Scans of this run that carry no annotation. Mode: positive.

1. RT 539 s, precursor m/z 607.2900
vs [>50%]:
607.293
s [20-50%]:
200.952 547.268
m [5-20%]:
123.035 226.948 227.959 265.961 294.949 336.935 354.147 359.255 459.212 461.248 489.405 531.236 539.326 548.274 601.621 605.273 605.439 605.601 605.762

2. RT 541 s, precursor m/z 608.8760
vs [>50%]:
200.953
s [20-50%]:
158.966 181.059 322.881 607.291
m [5-20%]:
48.013 137.054 174.952 201.957 226.956 227.953 233.014 265.970 279.110 336.932 378.945 385.239 466.228 475.327 547.306 549.411 586.882

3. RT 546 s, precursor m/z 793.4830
vs [>50%]:
793.483
s [20-50%]:
226.947 517.260
m [5-20%]:
184.072 200.948 227.957 235.125 242.916 279.258 336.935 383.102 430.907 432.385 472.931 518.269 540.920 580.938 600.850 676.859 678.865 735.526 790.582

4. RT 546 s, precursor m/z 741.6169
vs [>50%]:
226.949 741.616
s [20-50%]:
116.065 333.936 336.923 381.328
m [5-20%]:
135.001 200.951 216.934 265.963 294.937 362.928 380.323 381.284 383.305 397.230 413.267 465.194 472.915 556.844 557.399 582.866

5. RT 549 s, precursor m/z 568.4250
vs [>50%]:
226.953
s [20-50%]:
158.963 476.362
m [5-20%]:
107.082 125.099 133.097 144.094 145.096 147.115 156.091 161.134 162.009 187.151 191.149 228.145 228.954 235.130 237.171 248.159 271.203 321.212 453.336

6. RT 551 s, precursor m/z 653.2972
vs [>50%]:
226.951 653.300
s [20-50%]:
535.270 579.262 594.283 621.277
m [5-20%]:
90.973 200.950 227.955 242.932 310.922 329.248 349.235 354.274 381.272 436.175 480.225 519.276 520.978 580.277 595.281 623.294

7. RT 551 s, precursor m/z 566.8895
vs [>50%]:
226.952
s [20-50%]:
158.964
m [5-20%]:
80.101 95.049 105.070 139.056 143.084 149.099 184.890 190.141 200.953 201.162 223.141 230.179 230.252 247.201 253.975 277.188 294.934 325.191 331.241 469.358

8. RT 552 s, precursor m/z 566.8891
vs [>50%]:
158.965 226.952
m [5-20%]:
132.088 165.129 171.108 173.079 185.133 195.115 200.157 216.953 244.962 267.167 299.185 315.884 375.268 379.750 391.927 393.303 395.311 422.079 496.283 524.494

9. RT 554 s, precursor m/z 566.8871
vs [>50%]:
226.951
s [20-50%]:
158.963
m [5-20%]:
119.082 146.103 149.092 151.142 159.108 159.965 160.972 173.865 244.971 249.166 277.201 294.934 320.887 362.926 363.100 379.222 477.175 496.300 502.433 503.232

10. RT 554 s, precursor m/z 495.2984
vs [>50%]:
495.298
m [5-20%]:
158.961 199.088 226.954 277.177 382.220 445.941 459.286
w [<5%]:
291.163 335.193

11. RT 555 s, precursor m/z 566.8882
vs [>50%]:
226.951
s [20-50%]:
158.964
m [5-20%]:
159.967 174.076 182.112 208.141 209.902 217.120 226.890 227.957 228.843 228.954 229.273 230.245 254.218 277.178 310.912 393.311 443.273 505.355 564.448 565.330

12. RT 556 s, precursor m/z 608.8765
vs [>50%]:
200.952
s [20-50%]:
158.963 226.949 336.932
m [5-20%]:
132.991 136.114 162.998 227.956 235.130 266.966 268.950 271.978 279.190 337.910 378.909 383.276 389.956 578.216 591.262 607.183 607.291 607.335

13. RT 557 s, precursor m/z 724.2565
vs [>50%]:
683.233 684.235 685.235
s [20-50%]:
686.240
m [5-20%]:
226.951 273.134 336.917 369.343 385.225 386.231 389.229 401.077 404.921 430.916 434.862 451.067 453.162 683.467 687.466 690.994
w [<5%]:
688.026 688.830

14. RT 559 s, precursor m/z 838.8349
vs [>50%]:
226.951 362.927 430.915
s [20-50%]:
369.331
m [5-20%]:
227.952 243.935 294.934 431.921 432.900 482.944 498.900 499.889 511.904 514.893 526.853 532.831 566.891 567.912 625.875 634.892 835.524 836.592

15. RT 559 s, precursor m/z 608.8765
vs [>50%]:
200.952
m [5-20%]:
151.079 158.962 200.991 202.957 216.914 226.952 238.004 249.157 265.968 317.112 336.930 341.180 369.247 378.900 390.867 394.243 404.836 404.928 481.393 502.888 586.171

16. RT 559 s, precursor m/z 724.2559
vs [>50%]:
683.231
s [20-50%]:
158.961 226.947 684.230 685.231 685.241 686.234
m [5-20%]:
202.948 286.913 344.190 362.935 385.179 385.234 386.234 429.280 454.229 472.905 500.294 514.889 521.345 642.832 720.488

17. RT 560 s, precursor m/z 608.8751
vs [>50%]:
200.953 336.926
s [20-50%]:
226.949 337.994 404.916 582.911
m [5-20%]:
179.133 201.949 247.136 270.981 283.265 311.166 337.930 401.935 405.222 405.931 406.906 447.992 543.233 606.281 606.389 606.428

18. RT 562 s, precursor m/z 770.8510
vs [>50%]:
226.951 362.926
s [20-50%]:
363.924 430.912
m [5-20%]:
184.075 227.957 267.929 294.941 295.866 296.955 364.927 412.311 413.275 422.909 498.899 553.879 566.910 575.834 697.123 702.841 711.516 768.818

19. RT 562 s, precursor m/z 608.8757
vs [>50%]:
200.951
s [20-50%]:
336.931
m [5-20%]:
135.004 158.958 159.036 169.099 173.119 193.050 201.954 226.950 227.952 269.208 269.946 310.927 339.144 374.906 396.895 429.244 433.162 439.222 563.149 605.517

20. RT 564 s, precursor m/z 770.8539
vs [>50%]:
226.950 362.925 430.915 566.890
s [20-50%]:
385.227 498.900 634.878
m [5-20%]:
158.967 237.253 248.995 276.927 294.940 296.997 336.945 394.307 413.248 446.907 498.575 540.898 567.875 624.862 702.880

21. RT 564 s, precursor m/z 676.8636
vs [>50%]:
200.951 226.950
s [20-50%]:
158.961 200.987 265.962 265.985 336.927 378.904
m [5-20%]:
167.071 201.958 203.238 242.934 266.966 337.934 338.917 362.927 375.921 392.941 430.912 498.908 514.871 673.524

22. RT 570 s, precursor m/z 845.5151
vs [>50%]:
845.514
s [20-50%]:
200.948 226.951 362.928 430.911 465.222 663.262
m [5-20%]:
158.965 216.923 242.923 385.097 406.965 463.399 504.841 505.843 518.884 583.897 609.872 629.885 640.982 709.212 787.833

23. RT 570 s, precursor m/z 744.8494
vs [>50%]:
200.952 226.950 336.930 404.918
s [20-50%]:
160.969 244.228 266.029 336.009 337.926 362.930 406.913 447.901 582.882 679.256
m [5-20%]:
265.960 366.891 405.934 446.871 515.894 650.848 718.865 741.543

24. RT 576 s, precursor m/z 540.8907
vs [>50%]:
200.953
s [20-50%]:
158.963
m [5-20%]:
129.989 173.074 189.861 194.121 196.034 201.959 222.116 226.951 252.869 283.188 294.933 310.929 315.198 392.049 404.921 406.275 423.204 521.554 538.594 539.273

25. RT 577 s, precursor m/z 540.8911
vs [>50%]:
200.952
s [20-50%]:
158.962 336.914
m [5-20%]:
145.976 159.971 205.043 226.951 242.932 248.168 307.214 332.182 406.748 413.280 468.394 474.349 475.225 475.307 481.266 514.879 539.378
w [<5%]:
202.886 233.937

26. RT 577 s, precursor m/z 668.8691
vs [>50%]:
226.952
s [20-50%]:
430.902 631.858 634.859 666.625
m [5-20%]:
158.958 200.957 298.170 311.804 362.930 365.877 396.898 401.930 437.184 457.109 462.992 465.131 470.322 498.901 498.909 529.748 530.857

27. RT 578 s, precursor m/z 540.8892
vs [>50%]:
200.952
m [5-20%]:
107.970 129.982 130.005 134.999 185.883 197.974 201.953 203.180 213.018 226.951 226.991 250.878 268.940 268.972 270.979 336.921 374.897 406.222 423.223 538.601 539.197

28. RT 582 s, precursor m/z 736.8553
vs [>50%]:
226.949
s [20-50%]:
430.911
m [5-20%]:
134.997 158.962 227.929 242.917 289.248 319.161 362.928 431.908 448.919 462.839 463.876 464.892 494.556 498.880 532.860 566.885 579.897 687.295 702.865 734.823

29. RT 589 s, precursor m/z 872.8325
vs [>50%]:
226.949
s [20-50%]:
294.928 362.927 442.295 498.911 666.816 734.816
m [5-20%]:
158.958 175.124 335.217 369.196 430.913 441.279 456.300 464.221 532.903 632.433 671.073 715.856 759.237 805.519 828.828

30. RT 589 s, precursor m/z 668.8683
vs [>50%]:
226.951
s [20-50%]:
158.962 228.953 430.916 498.896 566.894
m [5-20%]:
216.928 227.949 232.900 242.925 276.948 328.893 336.921 375.934 431.911 449.144 462.877 472.902 488.201 602.413 633.870 665.342

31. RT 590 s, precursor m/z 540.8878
vs [>50%]:
200.953
s [20-50%]:
135.000 158.967 226.951
m [5-20%]:
143.088 153.052 184.889 197.978 199.021 228.958 265.965 268.939 270.977 337.910 362.923 386.263 471.343 475.018 497.309 501.320 534.317 538.406

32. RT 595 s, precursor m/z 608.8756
vs [>50%]:
200.952
s [20-50%]:
226.952 336.927
m [5-20%]:
67.095 135.002 201.954 227.205 227.952 249.160 251.124 268.976 294.945 310.918 335.022 337.844 378.923 397.224 404.910 443.929 542.351 568.379 606.451

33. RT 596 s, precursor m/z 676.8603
vs [>50%]:
336.928 404.916
s [20-50%]:
200.949 226.947 362.929 472.898
m [5-20%]:
148.885 158.968 228.954 268.937 268.972 294.937 363.176 403.956 446.900 447.900 467.547 469.920 473.912 496.913 498.893 640.937

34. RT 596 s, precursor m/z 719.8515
vs [>50%]:
226.950
s [20-50%]:
243.940 362.931
m [5-20%]:
106.953 183.059 200.961 200.983 201.954 239.970 242.920 294.947 310.931 336.932 360.318 374.228 430.912 446.890 447.881 465.243 488.933 589.390 608.880

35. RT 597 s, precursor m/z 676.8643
vs [>50%]:
336.926 362.920 404.915
s [20-50%]:
200.949 226.951 265.967 270.979 328.168 401.942 472.899
m [5-20%]:
160.974 242.929 243.945 335.988 339.008 393.322 447.919 466.519 467.233 539.435 544.856 609.503

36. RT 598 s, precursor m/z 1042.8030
vs [>50%]:
226.953
s [20-50%]:
362.931 430.916 498.889 566.879 634.869 770.853 838.828
m [5-20%]:
270.980 294.940 352.899 364.964 430.840 432.122 567.883 570.235 595.886 702.846 704.926 771.854 773.254 838.328

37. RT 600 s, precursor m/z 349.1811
vs [>50%]:
349.180
m [5-20%]:
216.042 302.159 347.187 347.213

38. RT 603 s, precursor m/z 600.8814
vs [>50%]:
226.953
s [20-50%]:
362.932 430.911 516.242 597.532
m [5-20%]:
106.951 158.966 201.958 235.140 259.925 287.154 326.909 337.092 430.966 463.033 465.232 486.939 498.900 530.864 566.895 577.867 578.944

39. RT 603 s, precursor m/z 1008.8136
vs [>50%]:
226.953
s [20-50%]:
158.959 200.951 362.920 430.913 566.886
m [5-20%]:
90.973 161.015 216.921 228.949 287.198 352.890 379.922 438.202 579.869 584.907 600.881 635.278 702.846 850.813 906.852 972.242

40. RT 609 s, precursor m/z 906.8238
vs [>50%]:
226.949 362.923 430.910
s [20-50%]:
498.897 540.903 566.894 634.875
m [5-20%]:
51.939 227.975 243.937 263.122 325.056 361.860 362.983 395.898 431.908 432.909 432.956 567.864 568.903 676.844 845.774

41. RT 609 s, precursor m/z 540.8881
vs [>50%]:
200.951
s [20-50%]:
158.961 226.948
m [5-20%]:
129.980 132.985 135.001 157.029 197.986 205.076 232.909 249.109 250.871 265.971 278.975 310.925 313.034 335.118 352.864 397.313 409.183 471.344 539.361

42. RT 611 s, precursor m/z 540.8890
vs [>50%]:
200.951
s [20-50%]:
158.962 538.608
m [5-20%]:
129.992 130.990 135.003 197.983 198.973 201.953 226.949 250.888 252.881 265.963 268.946 294.173 307.015 336.922 349.171 388.840 409.245 447.818 539.273

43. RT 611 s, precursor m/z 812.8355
vs [>50%]:
226.950 472.902
s [20-50%]:
152.140 158.965 336.923 362.929 430.924 469.914 499.939 537.904 540.884 608.864 643.105 668.845
m [5-20%]:
295.954 353.240 470.331 473.899 539.269 542.926 678.920 747.468

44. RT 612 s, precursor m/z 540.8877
vs [>50%]:
200.953
s [20-50%]:
226.950
m [5-20%]:
106.953 135.002 158.967 159.966 173.082 183.062 197.971 201.952 235.124 242.930 265.972 266.967 268.953 270.971 272.922 392.215 398.852 437.281 468.280 471.338

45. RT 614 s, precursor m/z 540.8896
vs [>50%]:
200.953
s [20-50%]:
226.951
m [5-20%]:
90.978 106.949 123.042 129.988 158.965 201.952 233.076 237.216 249.092 265.962 284.305 289.137 310.931 318.866 320.133 336.934 411.270 471.347 472.333 538.577

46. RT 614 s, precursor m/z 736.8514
vs [>50%]:
226.951
s [20-50%]:
362.929 430.917 498.903 566.889 634.892 702.889
m [5-20%]:
158.959 216.122 226.792 294.954 338.782 363.933 420.887 447.909 459.899 465.923 542.872 599.509 655.843 706.864 734.533

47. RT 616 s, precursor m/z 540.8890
vs [>50%]:
200.952
s [20-50%]:
226.952
m [5-20%]:
109.100 129.992 135.007 174.955 197.973 203.102 238.951 243.937 270.978 287.144 303.189 310.928 335.205 336.923 337.022 359.878 362.939 504.821 539.229 539.326

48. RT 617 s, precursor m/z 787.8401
vs [>50%]:
158.965 226.951
s [20-50%]:
362.925 430.910 447.908
m [5-20%]:
200.955 228.970 242.921 243.940 244.945 265.963 333.957 379.912 381.917 393.297 446.927 499.918 514.869 566.874 583.873 719.840 770.885

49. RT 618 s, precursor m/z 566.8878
vs [>50%]:
226.952
s [20-50%]:
158.964
m [5-20%]:
227.958
w [<5%]:
227.062 228.956 534.355 564.398 565.321

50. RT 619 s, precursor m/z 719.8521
vs [>50%]:
226.951
s [20-50%]:
158.965 242.927 243.945 310.925 336.922 362.923 378.904 430.903 602.895
m [5-20%]:
135.003 174.971 228.959 294.934 298.936 311.935 394.873 447.906 448.831 466.904 540.885 650.385

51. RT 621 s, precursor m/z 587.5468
vs [>50%]:
587.539
s [20-50%]:
200.946 226.949
m [5-20%]:
158.963 175.954 187.034 246.930 265.967 281.911 294.936 333.270 336.919 362.910 383.140 430.910 434.875 449.210 459.164 481.289 496.856 521.109 556.364

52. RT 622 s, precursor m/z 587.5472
vs [>50%]:
587.539
s [20-50%]:
158.962 226.950 404.909 430.901
m [5-20%]:
249.149 268.950 294.936 315.927 333.240 349.235 362.918 401.939 407.946 448.897 449.918 464.866 469.908 472.903 503.237 537.896 584.467

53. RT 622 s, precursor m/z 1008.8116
vs [>50%]:
226.948
s [20-50%]:
294.939 362.925 430.914 498.899 634.862
m [5-20%]:
158.962 227.953 248.138 415.234 437.197 465.222 532.854 567.890 605.905 639.873 719.830 741.840 761.834 831.312 880.843 937.399

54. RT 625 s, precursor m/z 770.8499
vs [>50%]:
226.953 362.930
s [20-50%]:
294.939 430.920
m [5-20%]:
158.964 227.956 362.865 363.923 431.932 498.982 566.896
w [<5%]:
295.936 308.985 310.922 393.307 422.905 584.879 592.855 633.427 636.426 701.107 702.878

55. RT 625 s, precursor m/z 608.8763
vs [>50%]:
200.953
s [20-50%]:
336.928
m [5-20%]:
142.937 158.962 163.073 201.948 226.952 252.887 255.228 265.966 270.989 294.944 311.308 366.232 378.919 404.915 405.353 456.825 469.956 473.214 482.254 606.731

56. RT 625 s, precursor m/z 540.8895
vs [>50%]:
200.954 226.954
s [20-50%]:
133.985 250.144
m [5-20%]:
129.986 158.960 197.977 227.949 242.935 243.945 244.961 252.881 265.977 310.929 339.055 362.918 383.002 471.346 472.353 473.236 475.147 479.247

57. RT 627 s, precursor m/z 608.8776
vs [>50%]:
200.953
s [20-50%]:
197.976 226.953 265.962 336.928 339.160
m [5-20%]:
140.001 158.967 200.984 201.003 201.967 217.124 239.983 255.150 294.941 304.119 311.946 343.343 353.208 421.329 444.898 480.858

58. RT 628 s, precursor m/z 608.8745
vs [>50%]:
200.951 226.952 336.926
s [20-50%]:
158.962 268.934 270.982 401.937 404.911 447.902 472.903
m [5-20%]:
159.968 227.948 242.920 243.945 265.969 266.182 311.193 362.922 498.907 570.887 583.866 606.265

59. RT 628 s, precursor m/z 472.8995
vs [>50%]:
200.952
s [20-50%]:
226.951 336.933
m [5-20%]:
116.046 129.985 135.002 158.961 174.949 217.102 230.943 265.956 266.961 267.967 273.170 334.945 335.218 376.843 419.250 430.903 451.350 471.232 471.337

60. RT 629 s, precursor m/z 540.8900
vs [>50%]:
200.951
m [5-20%]:
107.959 126.973 129.986 135.003 142.940 158.970 175.947 198.958 201.956 203.069 226.947 263.128 265.951 270.988 282.316 308.054 336.921 337.904 366.909 471.344 502.293

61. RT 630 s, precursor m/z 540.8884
vs [>50%]:
200.950
s [20-50%]:
142.935 158.962 226.949
m [5-20%]:
129.982 132.988 157.181 162.941 197.974 227.951 265.957 268.965 281.073 313.252 336.932 397.226 407.277 471.383 499.336 504.324 538.467 539.331

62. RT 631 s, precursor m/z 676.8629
vs [>50%]:
232.907 336.923
s [20-50%]:
200.950 226.951 227.960 362.922 404.914 405.900 447.900 472.902 498.887
m [5-20%]:
164.918 265.960 381.277 409.295 430.911 473.905 539.312 540.895 583.864 608.857 635.880

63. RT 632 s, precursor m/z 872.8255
vs [>50%]:
226.952 362.931
s [20-50%]:
430.916 566.888
m [5-20%]:
122.098 158.965 158.972 174.940 227.958 311.938 336.943 347.209 463.891 488.901 498.894 533.859 553.375 556.859 566.924 634.888 667.809 770.861

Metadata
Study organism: Scleractinia
Acquired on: maXis
Preparation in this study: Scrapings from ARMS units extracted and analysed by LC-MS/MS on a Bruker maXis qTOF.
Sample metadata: material: ARMS unit scrapings; method: maXis qTOF LC-MS; setting: coral reef with pH gradient, Papua New Guinea
Dataset: Papua New Guinea pH gradient ARMS
